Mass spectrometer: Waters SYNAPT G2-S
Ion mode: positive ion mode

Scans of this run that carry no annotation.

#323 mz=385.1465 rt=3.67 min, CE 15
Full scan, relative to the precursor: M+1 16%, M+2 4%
(125.0740 40.67)
(131.0742 55.91)
(143.0884 40.55)
(154.9482 40.67)
(155.0840 44.07)
(166.0865 32.20)
(167.0416 33.89)
(177.9958 32.20)
(180.1019 100.00)
(181.1015 38.99)
(191.0274 86.43)
(192.9913 74.56)
(203.0186 28.81)
(212.9288 32.20)
(219.0297 28.81)
(234.2212 44.07)
(237.1154 52.54)
(238.0232 28.81)
(247.8829 62.70)
(263.1135 54.25)
(269.0054 59.33)
(275.1120 33.89)
(276.1344 33.89)
(278.9995 47.46)
(281.0852 38.99)
(282.0121 35.60)
(289.3312 44.07)
(291.1182 44.07)
(304.1318 35.60)
(311.0934 35.60)
(316.7267 52.54)
(325.8605 42.38)
(328.0591 38.99)
(328.1148 52.54)
(343.2677 38.99)
(354.9431 62.70)

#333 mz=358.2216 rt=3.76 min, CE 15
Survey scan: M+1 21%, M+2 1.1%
(106.0640 33.47)
(108.9570 29.86)
(109.0831 24.67)
(115.0554 24.67)
(133.1008 41.55)
(138.9793 44.17)
(148.0736 38.96)
(150.9129 61.04)
(151.1121 63.62)
(152.1147 25.98)
(161.0069 28.56)
(161.0779 40.26)
(162.9729 25.98)
(167.9460 25.98)
(169.0509 28.56)
(179.1032 25.98)
(180.0984 27.64)
(180.1035 34.72)
(191.9395 25.98)
(206.2118 38.96)
(211.7851 35.06)
(212.0428 29.86)
(215.0849 63.62)
(220.9955 45.46)
(221.9032 48.05)
(235.1128 32.47)
(249.2156 37.67)
(257.9622 33.76)
(264.7993 32.47)
(274.2543 25.98)
(311.6726 44.17)
(312.0772 48.05)
(325.3865 36.35)
(334.9927 27.27)
(338.4136 27.27)
(358.2212 100.00)

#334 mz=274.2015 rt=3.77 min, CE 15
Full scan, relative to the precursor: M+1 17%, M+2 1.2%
(120.0824 39.09)
(121.0838 64.50)
(127.0540 58.64)
(130.8992 52.78)
(132.9037 42.99)
(133.9128 37.13)
(139.8731 37.13)
(144.0336 52.78)
(144.1021 42.99)
(144.9953 99.66)
(147.0084 89.84)
(147.0136 64.55)
(149.9105 76.86)
(151.0062 46.90)
(155.0894 100.00)
(157.8012 56.69)
(157.9022 70.36)
(163.0051 39.84)
(163.0104 40.38)
(172.1684 42.99)
(174.9334 50.83)
(176.0456 39.09)
(177.0205 41.04)
(191.9395 66.46)
(191.9637 46.56)
(195.0160 46.90)
(202.0582 44.95)
(202.0797 39.70)
(202.1238 39.09)
(203.0166 54.74)
(203.9870 39.09)
(218.9773 78.17)
(219.1120 68.41)
(229.0867 99.66)
(230.1299 52.78)
(240.1254 76.22)

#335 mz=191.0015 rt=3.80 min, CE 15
(103.0538 100.00)
(108.0422 30.20)
(110.0117 47.17)
(110.0694 37.60)
(111.0438 45.29)
(115.0550 62.26)
(118.0795 39.62)
(130.0658 45.29)
(132.0574 45.29)
(133.0513 52.83)
(135.0413 35.84)
(135.1184 35.84)
(142.0783 45.29)
(147.0422 30.20)
(148.0597 35.84)
(148.9886 35.47)
(149.0566 33.96)
(150.9146 37.74)
(151.1224 37.04)
(159.0662 45.29)
(162.0548 30.18)
(175.0712 35.84)
(175.1522 94.34)
(185.1145 54.74)

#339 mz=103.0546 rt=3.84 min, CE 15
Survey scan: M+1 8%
(103.0533 100.00)

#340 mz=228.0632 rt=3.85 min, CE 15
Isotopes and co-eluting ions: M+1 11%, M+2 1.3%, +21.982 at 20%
(103.0537 81.25)
(107.0609 59.38)
(109.0629 46.88)
(110.8524 46.88)
(117.0559 68.75)
(120.9548 71.88)
(128.0620 49.61)
(145.0706 100.00)
(148.9359 68.75)
(149.1327 62.45)
(153.0203 78.12)
(176.9879 56.25)
(181.1305 43.75)
(184.9938 56.25)
(185.0736 81.25)
(187.0028 65.62)
(187.0104 43.75)
(195.0805 59.38)
(200.0954 56.25)
(215.0723 43.75)
(216.9844 59.38)
(221.1226 68.75)

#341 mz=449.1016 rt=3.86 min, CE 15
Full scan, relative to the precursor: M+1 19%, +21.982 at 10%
(104.9683 30.17)
(115.9667 28.57)
(176.0413 42.85)
(176.0554 30.17)
(180.1010 49.21)
(183.8261 41.28)
(187.0419 31.57)
(194.0011 39.69)
(200.0351 31.30)
(204.1425 36.53)
(207.0694 31.76)
(262.0446 26.98)
(273.1075 100.00)
(275.1234 36.53)
(278.9390 49.21)
(299.3535 28.57)
(301.1145 39.69)
(305.3122 42.85)
(315.1239 34.94)
(318.9292 30.17)
(328.1760 84.17)
(329.7794 31.76)
(337.1227 28.57)
(340.9936 26.98)
(348.0792 71.45)
(349.8207 52.40)
(353.2924 34.94)
(373.0376 47.64)
(381.1867 38.10)
(388.8102 30.17)
(389.1623 47.64)
(403.2019 34.94)
(403.3056 33.35)
(430.3376 30.17)
(433.1283 55.58)
(440.8811 41.28)

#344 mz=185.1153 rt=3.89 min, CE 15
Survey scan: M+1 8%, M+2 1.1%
(101.1106 55.27)
(102.9535 35.18)
(110.1180 35.18)
(127.0549 40.75)
(132.9930 46.29)
(133.0615 62.94)
(143.8215 100.00)
(145.0850 64.79)
(151.8244 36.89)
(163.8293 42.60)
(173.2095 25.93)
(174.0894 46.17)
(177.0372 35.18)

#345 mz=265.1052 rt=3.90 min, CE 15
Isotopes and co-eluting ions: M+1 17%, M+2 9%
(128.0642 25.17)
(128.0942 24.96)
(131.9720 21.59)
(132.9046 100.00)
(147.9739 32.69)
(150.0471 20.87)
(150.9468 21.97)
(151.1276 23.07)
(156.8884 29.66)
(161.9203 36.25)
(165.0106 53.86)
(165.0515 45.70)
(165.0567 30.81)
(166.0777 84.62)
(167.0604 20.87)
(167.9182 25.27)
(170.0609 43.95)
(170.9169 26.37)
(179.1923 35.16)
(184.0630 54.93)
(185.8846 38.45)
(190.0410 34.06)
(192.1153 52.73)
(193.0872 80.22)
(196.1072 24.17)
(198.9300 52.73)
(205.0710 27.47)
(207.1194 20.87)
(208.0237 31.86)
(210.0585 22.83)
(213.8532 29.66)
(218.7516 38.45)
(219.0829 26.20)
(225.0659 25.27)
(227.1165 32.96)
(253.3089 26.37)

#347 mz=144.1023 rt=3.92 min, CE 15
(104.8800 57.62)
(131.0506 54.05)
(132.9935 60.40)
(144.1047 100.00)

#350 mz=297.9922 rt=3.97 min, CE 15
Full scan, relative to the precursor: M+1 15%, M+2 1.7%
(105.0334 28.22)
(118.9217 41.94)
(125.0947 33.06)
(132.9737 100.00)
(134.9739 45.17)
(135.0760 25.81)
(135.0924 25.81)
(137.0253 29.03)
(147.0104 33.79)
(148.0868 28.22)
(152.0613 34.30)
(164.0725 27.42)
(166.0585 31.45)
(169.0536 26.61)
(183.9726 28.22)
(188.9175 29.83)
(190.9136 31.45)
(193.9889 27.42)
(203.9728 37.08)
(205.8752 34.67)
(207.0129 31.45)
(213.2525 36.28)
(215.0910 29.83)
(215.2250 44.36)
(217.0205 48.39)
(228.9818 28.22)
(235.7809 29.03)
(260.0903 58.89)
(261.0975 25.81)
(266.8511 25.81)
(267.0881 28.22)
(271.2972 33.86)
(277.9869 26.61)
(280.2820 25.81)
(284.0585 29.83)
(286.0592 36.28)

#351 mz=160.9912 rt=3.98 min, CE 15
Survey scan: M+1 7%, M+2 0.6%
(102.9872 23.11)
(105.6277 100.00)
(110.2184 32.98)
(113.9856 32.08)
(134.0604 20.53)
(145.3334 19.25)

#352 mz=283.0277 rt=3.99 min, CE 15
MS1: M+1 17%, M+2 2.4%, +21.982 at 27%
(105.0311 2.12)
(105.0359 2.05)
(113.9763 1.43)
(117.0012 21.59)
(117.9869 1.93)
(118.0010 1.37)
(131.1297 1.62)
(135.0097 1.30)
(135.0787 1.68)
(142.0790 2.31)
(145.0349 1.50)
(147.0419 1.81)
(147.0616 1.75)
(148.9911 3.24)
(149.0623 1.31)
(153.0635 1.25)
(153.9946 1.56)
(160.9910 100.00)
(161.1149 1.87)
(161.9943 6.43)
(163.9873 1.25)
(164.9220 1.87)
(176.9976 3.12)
(177.0638 1.99)
(177.0689 2.17)
(178.9975 6.77)
(179.0016 13.02)
(187.0119 2.06)
(192.9802 1.43)
(202.0213 2.31)
(205.0571 1.84)
(212.0873 1.93)
(223.0778 8.04)
(227.7722 2.81)
(240.1198 1.56)
(267.1339 3.12)

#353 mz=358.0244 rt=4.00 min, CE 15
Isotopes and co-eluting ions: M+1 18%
(105.0338 48.73)
(105.1326 2.50)
(106.0370 2.93)
(132.9733 9.70)
(142.0784 3.42)
(146.9767 4.51)
(148.9921 100.00)
(149.9937 7.19)
(149.9983 3.94)
(152.0621 5.71)
(164.9889 3.22)
(167.0037 7.06)
(174.9730 20.47)
(176.9617 2.69)
(191.9980 7.85)
(192.9823 52.78)
(195.9981 11.41)
(198.0120 9.77)
(199.0122 2.71)
(207.9962 15.27)
(208.9989 6.35)
(210.9882 4.51)
(210.9978 4.76)
(218.9633 15.33)
(223.0906 3.78)
(224.9961 3.75)
(226.0052 34.18)
(226.0102 45.39)
(227.0110 12.34)
(227.0736 2.50)
(235.9880 19.21)
(236.9691 2.64)
(254.0034 23.33)
(273.9509 3.28)
(297.9925 12.20)
(315.9991 3.52)

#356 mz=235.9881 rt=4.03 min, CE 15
(100.8887 36.74)
(102.0450 34.57)
(105.0341 67.92)
(115.9041 32.10)
(116.0594 27.15)
(119.0504 29.64)
(121.1026 81.49)
(121.9751 27.15)
(126.9356 55.57)
(131.0513 32.10)
(132.9050 27.15)
(134.8934 30.86)
(141.0695 59.28)
(144.0600 38.28)
(156.8910 38.28)
(157.1430 32.08)
(159.1166 38.28)
(160.0383 25.93)
(160.9914 100.00)
(163.0802 27.15)
(163.0865 43.21)
(165.1438 40.75)
(166.9061 48.14)
(167.9162 35.79)
(169.0567 30.86)
(178.1351 25.93)
(187.9717 38.28)
(189.0677 44.43)
(189.7938 28.39)
(195.8457 50.63)
(195.9972 53.08)
(207.0915 33.33)
(217.1687 28.30)
(217.2024 29.64)
(217.9570 55.57)
(231.7691 40.75)

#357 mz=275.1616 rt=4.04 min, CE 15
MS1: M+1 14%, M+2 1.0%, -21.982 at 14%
(103.0552 12.50)
(105.0333 42.38)
(112.0756 11.96)
(115.9564 9.78)
(116.0601 11.96)
(129.0095 9.24)
(131.9659 66.31)
(132.0120 8.70)
(145.0659 17.40)
(149.9778 60.60)
(150.0008 17.93)
(150.9127 12.50)
(152.0578 9.78)
(159.1022 12.50)
(160.8634 13.05)
(165.9684 10.87)
(168.9259 16.85)
(174.0909 18.48)
(176.9652 8.70)
(177.1654 11.96)
(182.9661 8.70)
(190.9307 9.24)
(191.9410 8.70)
(197.8959 14.67)
(201.0459 100.00)
(201.0774 19.57)
(202.0788 14.67)
(214.0077 11.96)
(214.1997 10.33)
(230.9963 17.40)
(231.1405 9.24)
(249.0680 15.22)
(251.0417 12.50)
(263.0417 9.78)
(265.9011 8.70)
(275.1636 10.87)

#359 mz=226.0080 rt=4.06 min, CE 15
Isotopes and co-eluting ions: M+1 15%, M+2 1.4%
(100.9317 66.02)
(103.0246 46.00)
(104.0122 41.63)
(105.0155 43.99)
(114.0440 33.06)
(115.0544 49.51)
(127.0515 30.00)
(128.0686 30.00)
(132.9066 75.98)
(142.9064 52.00)
(144.0841 56.01)
(145.0137 43.99)
(148.9245 100.00)
(155.0813 36.87)
(155.0877 32.15)
(163.0421 79.98)
(165.0236 50.00)
(165.0686 54.00)
(168.0450 64.01)
(170.0698 32.01)
(181.0889 30.00)
(183.1147 75.98)
(184.0729 30.00)
(185.9328 28.00)
(190.9348 43.99)
(199.1241 50.00)
(203.9613 43.99)
(209.0327 41.99)

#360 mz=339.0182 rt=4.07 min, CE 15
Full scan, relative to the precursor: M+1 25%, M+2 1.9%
(105.0316 5.89)
(105.0349 20.72)
(115.0557 8.73)
(117.0714 9.82)
(132.9753 17.90)
(137.9768 6.52)
(149.9095 7.64)
(152.0643 29.59)
(153.0673 10.26)
(153.9965 6.11)
(173.0268 6.11)
(178.9061 8.29)
(183.1107 12.01)
(195.9976 7.18)
(198.0124 12.88)
(199.0133 6.55)
(208.0008 15.28)
(216.9297 6.33)
(217.9755 6.11)
(224.9114 13.32)
(226.0085 100.00)
(227.0072 6.33)
(228.0309 8.95)
(235.9839 5.68)
(243.0071 7.64)
(243.8560 5.89)
(249.0576 5.66)
(253.9991 28.15)
(255.0011 6.11)
(258.9266 5.89)
(269.1445 5.46)
(280.9683 6.98)
(282.0786 6.33)
(296.0688 6.77)
(298.9867 5.89)
(323.2414 8.29)

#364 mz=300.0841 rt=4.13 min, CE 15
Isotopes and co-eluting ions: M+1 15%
(109.9808 61.67)
(109.9841 26.00)
(113.9779 64.11)
(114.9590 25.83)
(117.0367 67.92)
(127.9922 35.40)
(132.9731 30.62)
(141.9699 34.45)
(143.9734 22.96)
(145.0636 22.96)
(147.0446 22.00)
(149.0578 27.73)
(155.0187 21.96)
(160.0533 25.83)
(160.9890 48.78)
(162.0909 25.68)
(164.0780 24.87)
(172.0335 54.54)
(176.2205 23.91)
(180.0997 48.78)
(181.0749 22.00)
(188.1162 31.54)
(201.1244 25.83)
(208.1188 34.45)
(216.1046 23.91)
(227.0101 25.83)
(228.0899 66.94)
(239.1214 26.78)
(242.0690 26.78)
(242.9770 38.26)
(243.1065 31.93)
(243.1119 100.00)
(244.1297 25.83)
(246.8515 22.96)
(262.0793 37.30)
(273.9966 38.26)

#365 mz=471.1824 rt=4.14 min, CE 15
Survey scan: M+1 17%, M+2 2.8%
(123.0109 56.54)
(137.0671 23.23)
(145.1018 26.27)
(167.0902 34.35)
(177.0549 55.57)
(178.8525 31.32)
(179.0027 34.35)
(180.1028 34.35)
(195.1139 23.23)
(205.0457 22.69)
(205.0516 51.03)
(209.1026 22.22)
(209.1284 37.38)
(227.1821 22.22)
(233.0737 25.24)
(237.0881 34.35)
(249.8958 33.33)
(252.8417 30.30)
(253.0747 29.30)
(254.9661 23.23)
(265.1253 34.35)
(277.1867 22.22)
(285.1319 30.30)
(295.1465 83.59)
(295.1556 21.77)
(296.1507 34.35)
(297.1664 100.00)
(298.1709 36.35)
(303.9935 24.24)
(337.0201 44.43)
(337.0558 24.24)
(349.1821 25.24)
(365.9206 34.35)
(402.1270 26.27)
(409.1633 29.30)
(417.0815 42.43)

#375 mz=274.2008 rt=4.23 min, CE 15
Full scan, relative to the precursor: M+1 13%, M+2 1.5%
(101.9275 22.84)
(105.0338 72.36)
(105.9964 28.96)
(108.0801 22.84)
(111.0475 45.68)
(121.9799 22.84)
(129.0710 31.74)
(131.1071 57.13)
(132.0540 30.47)
(132.9928 31.74)
(133.9119 100.00)
(133.9829 35.55)
(144.1039 26.15)
(146.8726 36.82)
(149.9070 21.58)
(149.9755 21.58)
(150.9712 27.93)
(154.9000 38.09)
(157.0684 30.47)
(162.1134 43.16)
(167.9161 26.32)
(173.8935 35.55)
(175.0428 26.66)
(176.9587 27.93)
(186.0291 30.47)
(186.1012 69.82)
(194.9904 30.47)
(204.9313 41.89)
(219.0696 30.47)
(228.7483 73.63)
(229.0829 24.11)
(230.1422 26.66)
(236.0393 52.05)
(243.9657 40.62)
(265.1705 40.62)
(274.2003 53.32)

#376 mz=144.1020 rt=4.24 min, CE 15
(144.0993 100.00)
(144.1051 74.61)

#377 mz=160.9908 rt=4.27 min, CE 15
(103.0514 35.01)
(105.0690 100.00)
(107.0499 29.86)
(117.0581 39.99)
(122.9753 30.00)
(146.0589 25.00)
(157.0540 26.66)

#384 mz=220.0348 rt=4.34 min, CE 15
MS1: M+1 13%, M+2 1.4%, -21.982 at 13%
(102.9582 36.35)
(117.0700 32.74)
(118.9216 100.00)
(122.9680 25.46)
(142.0430 30.91)
(142.0627 45.46)
(147.0391 27.27)
(147.9859 25.46)
(149.1678 27.27)
(152.0631 30.91)
(152.0945 39.99)
(153.0549 61.82)
(159.1164 36.35)
(160.9885 69.09)
(168.0829 27.27)
(175.1472 90.92)
(183.0518 76.37)
(203.1537 29.10)
(207.0626 27.27)
(216.0850 41.82)

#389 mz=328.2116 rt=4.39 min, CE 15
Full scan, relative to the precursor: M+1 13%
(105.0329 25.81)
(115.0178 15.12)
(117.0705 22.25)
(118.0713 12.46)
(126.0984 27.59)
(148.0776 35.60)
(150.0046 26.71)
(151.0907 16.91)
(153.0224 20.34)
(161.0669 13.35)
(163.0762 21.36)
(168.0100 21.36)
(178.0112 82.76)
(184.9522 18.69)
(188.9986 21.36)
(203.0704 36.50)
(209.8709 100.00)
(209.8771 31.20)
(209.9856 14.23)
(210.8736 57.42)
(211.0622 14.23)
(215.0861 15.12)
(223.1027 16.91)
(223.9917 18.69)
(226.8994 50.73)
(227.7723 20.47)
(227.8839 43.60)
(229.1085 14.23)
(229.8730 13.35)
(240.0242 25.81)
(240.0724 21.36)
(248.0981 14.23)
(267.7726 20.47)
(269.9065 13.35)
(273.1233 24.91)
(284.0342 24.02)

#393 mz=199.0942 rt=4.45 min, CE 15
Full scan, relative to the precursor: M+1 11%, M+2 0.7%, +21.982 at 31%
(100.0758 90.58)
(115.0544 73.44)
(115.9620 55.03)
(117.0676 89.79)
(120.9516 74.41)
(121.0861 100.00)
(131.0483 51.76)
(144.0546 67.97)
(154.9860 73.97)
(162.0105 77.64)
(173.0957 58.25)
(173.7923 74.12)
(175.1159 51.76)

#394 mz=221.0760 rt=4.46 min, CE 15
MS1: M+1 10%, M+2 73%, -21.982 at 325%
(115.0532 100.00)
(121.0244 31.91)
(123.0296 59.57)
(143.0727 48.93)
(144.0804 68.07)
(151.9203 42.55)
(152.0910 85.11)
(159.0804 44.68)
(160.9854 41.82)
(160.9937 59.57)
(165.0216 34.03)
(165.0651 48.93)
(175.0710 48.68)
(182.9594 42.55)
(197.0467 31.91)
(204.1016 70.21)
(205.0764 31.91)

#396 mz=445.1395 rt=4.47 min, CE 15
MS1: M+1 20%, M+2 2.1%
(151.0095 34.96)
(164.9303 54.15)
(166.0821 37.50)
(172.0206 41.67)
(175.9064 33.33)
(177.9692 39.58)
(184.0615 52.10)
(204.0314 33.33)
(210.9756 50.00)
(214.0665 35.42)
(214.8718 37.13)
(216.9606 39.58)
(222.9111 62.50)
(237.0965 33.33)
(237.1207 70.85)
(239.0588 35.42)
(258.7622 39.58)
(262.9997 39.58)
(271.0482 47.92)
(271.0956 56.25)
(283.1553 56.25)
(284.0466 47.92)
(297.1077 68.75)
(297.8342 100.00)
(308.8046 81.25)
(318.7498 89.60)
(319.9975 35.42)
(331.0086 37.50)
(333.9546 45.83)
(363.1292 45.83)
(368.0326 35.42)
(385.0768 41.67)
(387.0067 39.58)
(397.6654 85.40)
(408.1760 56.25)
(431.0423 83.35)

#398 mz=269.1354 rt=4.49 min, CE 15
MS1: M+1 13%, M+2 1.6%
(103.0373 28.81)
(105.0364 47.46)
(115.9665 64.40)
(127.9927 42.38)
(132.0764 49.15)
(133.1591 28.81)
(134.1517 54.25)
(134.8216 40.67)
(141.1369 38.99)
(143.0838 37.28)
(148.9871 49.15)
(149.0983 45.75)
(152.0640 32.20)
(155.0609 38.99)
(156.0443 67.77)
(160.9916 27.12)
(164.0836 38.99)
(165.8147 47.46)
(168.9269 83.06)
(168.9773 33.89)
(172.0087 69.48)
(175.9890 33.79)
(178.0663 45.75)
(184.8985 44.07)
(185.9849 38.99)
(186.7912 69.48)
(187.1074 54.25)
(220.0996 32.20)
(224.1178 28.81)
(227.0076 30.52)
(234.2663 100.00)
(238.3011 37.28)
(242.1687 44.07)
(254.8545 32.20)
(258.1658 49.15)
(264.1239 28.81)

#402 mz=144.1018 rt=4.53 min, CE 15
(104.9538 51.07)
(128.0471 69.29)
(144.0998 100.00)
(144.1040 67.77)
